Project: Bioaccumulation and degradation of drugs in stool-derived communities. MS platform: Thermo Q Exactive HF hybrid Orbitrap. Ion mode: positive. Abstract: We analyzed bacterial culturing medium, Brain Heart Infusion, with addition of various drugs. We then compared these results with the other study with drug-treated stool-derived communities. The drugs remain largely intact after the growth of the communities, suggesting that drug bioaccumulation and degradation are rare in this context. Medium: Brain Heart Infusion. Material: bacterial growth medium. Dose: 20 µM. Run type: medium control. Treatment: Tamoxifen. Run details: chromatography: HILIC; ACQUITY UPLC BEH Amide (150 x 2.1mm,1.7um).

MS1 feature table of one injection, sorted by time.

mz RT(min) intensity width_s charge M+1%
109.522 0.37 4.4e5 3 - -
391.284 0.37 3.7e5 2 - -
195.993 0.37 3.3e5 3 - -
605.392 0.38 1.6e6 2 1 49
358.201 0.38 1.3e6 2 - -
477.365 0.38 9.4e5 2 - -
325.201 0.38 6.8e5 2 - -
490.192 0.38 6.5e5 2 - -
96.310 0.38 5.3e5 2 - -
374.253 0.38 4.9e5 2 - -
96.312 0.38 4.0e5 2 - -
137.988 0.38 3.4e5 12 - -
87.044 0.38 2.3e6 2 - -
614.463 0.38 2.3e6 1 - -
205.144 0.38 1.8e6 2 - -
338.342 0.38 1.5e6 2 1 24
367.230 0.38 1.3e6 2 - -
207.138 0.38 1.0e6 2 - -
460.310 0.38 6.7e5 2 - -
674.463 0.38 6.5e5 2 - -
586.432 0.38 5.8e5 2 - -
585.400 0.38 5.1e5 3 - -
399.224 0.38 4.5e5 2 - -
213.148 0.38 3.3e5 2 - -
179.154 0.39 2.1e6 2 - -
177.112 0.39 1.0e6 2 - -
220.170 0.39 9.1e5 2 - -
304.202 0.39 4.8e5 2 - -
188.128 0.39 4.8e5 2 - -
384.347 0.39 3.8e5 4 - -
165.091 0.39 3.3e5 2 - -
559.165 0.40 3.1e6 2 1 34
600.192 0.40 2.9e6 2 1 35
130.050 0.40 2.3e6 2 - -
359.316 0.40 2.2e6 2 - -
454.262 0.40 1.9e6 2 - -
248.148 0.40 1.8e6 2 2 35
239.128 0.40 1.7e6 2 - -
592.390 0.40 1.6e6 2 - -
500.267 0.40 1.5e6 2 - -
213.139 0.40 1.3e6 2 - -
163.075 0.40 1.2e6 2 - -
217.107 0.40 8.5e5 2 - -
393.220 0.40 8.1e5 2 - -
380.337 0.40 6.9e5 2 - -
165.139 0.40 6.6e5 1 - -
421.251 0.40 5.9e5 2 - -
290.186 0.40 4.4e5 2 - -
557.170 0.40 4.2e5 2 - -
331.284 0.40 4.6e6 2 1 17
211.087 0.40 4.5e6 2 - -
531.134 0.40 4.3e6 2 1 32
572.161 0.40 4.1e6 2 1 30
172.956 0.40 3.2e6 2 - -
234.132 0.40 2.7e6 2 2 37
426.230 0.40 2.4e6 2 - -
472.236 0.40 2.1e6 2 - -
135.092 0.40 1.7e6 2 - -
369.246 0.40 1.6e6 2 - -
250.165 0.40 1.5e6 2 - -
188.000 0.40 1.3e6 2 - -
175.119 0.40 1.2e6 3 - -
174.953 0.40 1.1e6 2 - -
151.123 0.40 1.0e6 2 - -
313.274 0.40 9.0e5 2 - -
376.342 0.40 8.5e5 2 - -
147.113 0.40 8.4e5 6 - -
64.016 0.40 8.3e5 2 - -
178.123 0.40 8.2e5 2 - -
213.983 0.40 7.5e5 2 - -
199.975 0.40 6.8e5 2 - -
239.237 0.40 6.7e5 2 - -
228.007 0.40 5.9e5 7 - -
131.930 0.40 4.2e5 1 - -
604.188 0.40 3.6e5 2 - -
598.197 0.40 3.5e5 2 - -
355.284 0.41 3.8e6 2 - -
222.185 0.41 3.7e6 3 - -
373.295 0.41 3.5e6 2 - -
348.311 0.41 1.6e6 2 - -
226.012 0.41 1.2e6 6 - -
224.113 0.41 1.2e6 2 - -
401.240 0.41 9.7e5 2 - -
570.165 0.41 4.8e5 2 - -
345.264 0.42 4.1e6 2 - -
367.246 0.42 3.7e6 1 - -
281.138 0.42 2.7e6 2 - -
151.075 0.42 2.5e6 2 - -
311.185 0.42 2.5e6 2 - -
73.065 0.42 1.8e6 1 - -
135.080 0.42 1.4e6 1 - -
133.065 0.42 1.4e6 2 - -
91.055 0.42 1.4e6 2 - -
105.070 0.42 1.2e6 2 - -
164.107 0.42 9.2e5 3 - -
262.074 0.42 8.5e5 2 - -
150.091 0.42 7.6e5 3 - -
462.278 0.42 6.7e5 1 - -
236.128 0.42 6.7e5 3 - -
228.196 0.42 6.5e5 2 - -
186.149 0.42 5.9e5 4 - -
181.014 0.42 4.1e5 8 - -
182.973 0.42 3.5e5 8 - -
149.117 0.42 3.7e6 1 - -
138.091 0.42 2.9e6 2 - -
224.012 0.42 2.5e6 7 - -
231.093 0.42 1.8e6 1 - -
170.118 0.42 1.5e6 2 - -
184.133 0.42 1.4e6 2 - -
195.149 0.42 1.4e6 2 - -
146.060 0.42 1.3e6 1 - -
229.133 0.42 1.2e6 2 - -
242.284 0.42 1.2e6 2 - -
251.185 0.42 1.1e6 2 - -
218.117 0.42 1.1e6 2 - -
209.165 0.42 1.1e6 2 - -
267.170 0.42 9.9e5 2 - -
194.117 0.42 9.0e5 3 - -
215.118 0.42 8.0e5 1 - -
116.107 0.42 7.9e5 2 - -
315.192 0.42 7.3e5 1 - -
240.123 0.42 5.9e5 5 - -
97.065 0.42 5.5e5 3 - -
148.076 0.42 5.2e5 4 - -
212.128 0.42 4.9e5 3 - -
222.112 0.42 4.8e5 5 - -
341.924 0.42 4.7e5 11 - -
206.081 0.42 4.6e5 5 - -
95.086 0.42 4.5e5 4 - -
343.223 0.42 4.5e5 3 - -
106.050 0.42 4.4e5 8 - -
183.102 0.42 3.9e5 4 - -
185.092 0.42 3.7e5 8 - -
200.996 0.43 4.4e6 12 - -
193.170 0.43 4.1e6 1 - -
326.920 0.43 3.6e6 2 - -
207.186 0.43 3.2e6 1 - -
111.020 0.43 3.1e6 3 - -
283.148 0.43 3.1e6 1 - -
116.144 0.43 2.9e6 2 - -
227.175 0.43 2.9e6 1 - -
181.133 0.43 2.8e6 2 - -
181.988 0.43 2.8e6 7 - -
210.112 0.43 2.7e6 6 1 17
422.348 0.43 2.6e6 1 1 27
213.160 0.43 2.6e6 2 - -
359.818 0.43 2.5e6 2 - -
393.122 0.43 2.5e6 2 1 20
93.308 0.43 2.4e6 1 - -
430.201 0.43 2.3e6 2 - -
135.102 0.43 2.0e6 2 - -
433.819 0.43 1.9e6 2 - -
95.061 0.43 1.9e6 1 - -
223.988 0.43 1.8e6 13 - -
354.111 0.43 1.8e6 2 - -
166.097 0.43 1.8e6 2 - -
368.126 0.43 1.7e6 1 - -
93.309 0.43 1.7e6 1 - -
285.893 0.43 1.6e6 2 - -
256.159 0.43 1.6e6 2 - -
179.118 0.43 1.5e6 3 - -
388.227 0.43 1.5e6 1 - -
241.170 0.43 1.4e6 1 - -
102.092 0.43 1.4e6 2 - -
261.160 0.43 1.3e6 2 - -
274.274 0.43 1.3e6 2 - -
168.102 0.43 1.2e6 8 - -
112.018 0.43 1.2e6 2 - -
227.154 0.43 1.2e6 1 - -
169.977 0.43 1.2e6 7 - -
301.212 0.43 1.2e6 2 - -
166.123 0.43 1.2e6 2 - -
342.181 0.43 1.2e6 2 - -
136.076 0.43 1.1e6 3 - -
130.159 0.43 1.1e6 1 - -
405.824 0.43 1.1e6 3 - -
219.113 0.43 1.1e6 2 - -
230.117 0.43 1.1e6 2 - -
246.862 0.43 1.1e6 2 - -
317.207 0.43 1.1e6 1 - -
140.071 0.43 1.0e6 2 - -
183.149 0.43 1.0e6 2 - -
303.904 0.43 1.0e6 2 - -
196.097 0.43 9.6e5 10 - -
77.999 0.43 9.0e5 1 - -
418.233 0.43 8.9e5 1 - -
88.076 0.43 8.7e5 5 - -
148.060 0.43 8.6e5 5 - -
173.092 0.43 8.5e5 2 - -
505.748 0.43 8.2e5 2 - -
247.144 0.43 7.9e5 2 - -
450.378 0.43 7.9e5 1 - -
122.060 0.43 7.3e5 3 - -
212.141 0.43 7.2e5 2 - -
407.824 0.43 7.0e5 2 - -
200.107 0.43 6.9e5 1 - -
83.061 0.43 6.8e5 3 - -
219.174 0.43 6.6e5 2 - -
400.845 0.43 6.4e5 2 - -
172.133 0.43 6.4e5 2 - -
193.097 0.43 6.1e5 5 - -
191.118 0.43 6.0e5 3 - -
205.017 0.43 6.0e5 2 - -
221.128 0.43 5.9e5 3 - -
208.097 0.43 5.7e5 2 - -
257.128 0.43 5.3e5 2 - -
196.048 0.43 5.3e5 3 - -
248.139 0.43 4.9e5 1 - -
200.164 0.43 4.8e5 3 - -
185.983 0.43 4.5e5 6 - -
179.081 0.43 3.8e5 3 - -
152.995 0.43 3.7e5 6 - -
92.037 0.43 3.6e5 12 - -
225.160 0.43 3.5e5 3 - -
231.113 0.43 3.6e6 2 - -
207.113 0.43 2.2e6 2 - -
158.081 0.43 1.6e6 9 - -
453.307 0.43 1.5e6 2 - -
356.254 0.43 1.4e6 2 - -
532.010 0.43 1.4e6 1 - -
193.133 0.43 1.4e6 2 - -
178.086 0.43 1.4e6 3 - -
160.097 0.43 1.1e6 2 - -
350.100 0.43 1.1e6 2 - -
65.006 0.43 9.9e5 2 - -
327.919 0.43 9.5e5 3 - -
332.911 0.43 9.4e5 2 - -
61.281 0.43 9.0e5 2 - -
190.086 0.43 8.7e5 2 - -
201.102 0.43 8.0e5 2 - -
223.144 0.43 8.0e5 2 - -
202.144 0.43 7.4e5 2 - -
361.084 0.43 7.1e5 1 - -
311.069 0.43 7.0e5 2 - -
237.123 0.43 6.8e5 2 - -
234.112 0.43 6.6e5 1 - -
202.123 0.43 6.2e5 14 - -
224.128 0.43 5.9e5 5 - -
150.058 0.43 5.7e5 10 - -
253.191 0.43 5.4e5 2 - -
169.133 0.43 5.4e5 3 - -
61.282 0.43 5.4e5 1 - -
343.058 0.43 5.3e5 2 - -
101.060 0.43 5.1e5 2 - -
283.165 0.43 4.9e5 4 - -
174.076 0.43 4.1e5 7 - -
79.022 0.44 4.7e6 4 - -
284.139 0.44 4.5e6 2 - -
86.097 0.44 3.4e6 7 - -
386.080 0.44 3.4e6 3 1 25
196.133 0.44 1.1e6 3 - -
146.081 0.44 8.0e5 2 - -
175.087 0.44 6.3e5 3 - -
427.106 0.44 6.2e5 3 - -
177.102 0.44 5.9e5 7 - -
126.074 0.44 5.2e5 8 - -
286.892 0.44 5.0e5 3 - -
130.065 0.44 4.0e5 2 - -
183.113 0.45 3.6e6 6 - -
313.143 0.45 1.3e6 14 - -
182.118 0.45 1.0e6 5 - -
311.196 0.45 8.0e5 2 - -
186.112 0.45 6.9e5 5 - -
107.053 0.45 6.5e5 2 - -
169.061 0.45 6.0e5 2 - -
306.121 0.45 5.2e5 2 - -
515.982 0.45 5.0e5 2 - -
410.171 0.45 4.9e5 3 - -
91.022 0.45 4.6e5 2 - -
189.102 0.45 4.0e5 3 - -
124.076 0.45 1.9e6 3 - -
108.081 0.45 1.9e6 2 - -
133.076 0.45 1.7e6 2 - -
192.113 0.45 1.2e6 3 - -
268.051 0.45 7.6e5 2 - -
160.076 0.45 7.2e5 4 - -
170.081 0.45 7.0e5 7 - -
127.087 0.45 6.5e5 3 - -
126.055 0.45 6.2e5 6 - -
336.084 0.45 5.0e5 3 - -
384.064 0.45 4.9e5 2 - -
124.039 0.45 4.0e5 5 - -
160.965 0.45 3.2e5 2 - -
324.046 0.45 3.2e5 5 - -
188.093 0.46 3.2e6 3 - -
151.087 0.46 1.7e6 7 - -
300.171 0.46 8.5e5 3 - -
104.071 0.46 5.9e5 11 - -
286.155 0.46 5.9e5 5 - -
358.176 0.46 4.7e5 4 - -
74.061 0.46 4.4e5 6 - -
360.023 0.46 3.2e5 3 - -
122.097 0.47 4.5e6 3 1 8
96.045 0.47 4.4e6 1 1 9
166.086 0.47 3.2e6 13 - -
220.144 0.47 2.9e6 3 1 12
90.055 0.47 2.4e6 16 - -
188.074 0.47 1.6e6 7 - -
379.106 0.47 1.1e6 4 - -
192.102 0.47 9.9e5 9 - -
130.086 0.47 9.6e5 8 - -
133.105 0.47 9.6e5 13 - -
201.991 0.47 9.3e5 4 - -
198.124 0.47 8.3e5 7 - -
140.107 0.47 8.0e5 3 - -
182.129 0.47 3.8e5 7 - -
162.066 0.47 4.6e6 6 - -
281.022 0.47 3.3e6 5 1 13
239.995 0.47 2.7e6 5 - -
128.071 0.47 2.6e6 7 - -
385.925 0.47 1.8e6 3 - -
138.055 0.47 1.8e6 7 - -
233.103 0.47 1.5e6 6 - -
120.045 0.47 1.2e6 4 - -
61.040 0.47 1.2e6 7 - -
171.149 0.47 8.4e5 14 - -
147.984 0.47 4.2e5 6 - -
105.954 0.47 4.1e5 7 - -
379.963 0.47 3.9e5 2 - -
147.092 0.47 3.6e5 3 - -
228.196 0.47 3.6e5 6 - -
274.027 0.47 3.1e5 4 - -
255.076 0.48 2.2e6 2 - -
239.011 0.48 5.8e5 4 - -
276.123 0.48 3.4e5 4 - -
315.191 0.49 1.1e6 3 - -
228.123 0.49 7.9e5 5 - -
230.175 0.49 7.1e5 2 - -
327.191 0.49 8.9e5 3 - -
301.176 0.50 1.7e6 3 1 12
155.974 0.50 1.6e6 3 - -
216.159 0.50 7.1e5 2 - -
442.984 0.50 5.8e5 4 - -
342.931 0.50 5.7e5 2 - -
407.946 0.50 5.2e5 4 - -
340.223 0.51 9.4e5 3 - -
303.043 0.51 9.3e5 3 - -
264.160 0.51 5.6e5 4 - -
173.985 0.51 5.4e5 3 - -
265.015 0.51 3.3e5 4 - -
253.155 0.51 1.2e6 3 1 13
89.507 0.51 1.1e6 6 - -
297.053 0.51 6.7e5 6 - -
109.023 0.51 6.6e5 4 - -
156.066 0.51 5.6e5 4 - -
158.154 0.51 4.8e5 6 - -
99.513 0.51 3.9e5 2 - -
182.976 0.51 3.7e5 3 - -
214.144 0.51 3.6e5 3 - -
565.567 0.51 3.3e5 6 - -
156.138 0.51 3.2e5 6 - -
86.097 0.52 4.2e6 7 - -
124.087 0.52 3.8e6 10 1 9
164.071 0.52 3.4e6 3 - -
144.102 0.52 2.3e6 5 - -
271.202 0.52 2.2e6 3 1 16
185.128 0.52 2.0e6 5 1 11
215.085 0.52 1.3e6 7 - -
209.128 0.52 1.1e6 9 - -
158.118 0.52 1.1e6 6 - -
206.129 0.52 9.6e5 5 - -
214.107 0.52 8.0e5 3 - -
112.018 0.52 7.9e5 5 - -
287.160 0.52 7.6e5 4 - -
384.347 0.52 6.1e5 6 - -
120.066 0.52 5.7e5 14 - -
207.124 0.52 4.9e5 6 - -
258.134 0.52 4.7e5 3 - -
335.197 0.52 3.9e5 4 - -
187.108 0.52 3.5e5 6 - -
537.535 0.52 3.4e5 6 - -
218.154 0.52 3.1e5 7 - -
257.186 0.53 4.5e6 3 1 16
356.255 0.53 3.8e6 3 1 24
326.080 0.53 2.1e6 6 1 18
121.076 0.53 2.0e6 5 - -
236.128 0.53 1.8e6 3 1 15
111.020 0.53 1.5e6 5 - -
239.139 0.53 1.3e6 4 - -
275.139 0.53 1.3e6 3 1 23
398.229 0.53 1.2e6 2 - -
166.097 0.53 1.1e6 3 - -
120.081 0.53 1.0e6 10 - -
291.170 0.53 8.6e5 3 - -
326.208 0.53 8.5e5 2 - -
211.108 0.53 7.8e5 5 - -
390.239 0.53 7.3e5 3 - -
299.160 0.53 7.2e5 3 - -
212.128 0.53 6.5e5 4 - -
289.176 0.53 5.4e5 4 - -
226.107 0.53 5.4e5 4 - -
367.106 0.53 5.3e5 5 - -
444.216 0.53 5.1e5 1 - -
680.480 0.53 5.1e5 7 1 41
137.071 0.53 4.9e5 3 - -
373.962 0.53 4.4e5 2 - -
163.070 0.53 4.3e5 5 - -
305.186 0.53 4.3e5 3 - -
215.139 0.53 3.8e5 7 - -
123.055 0.53 3.4e5 7 - -
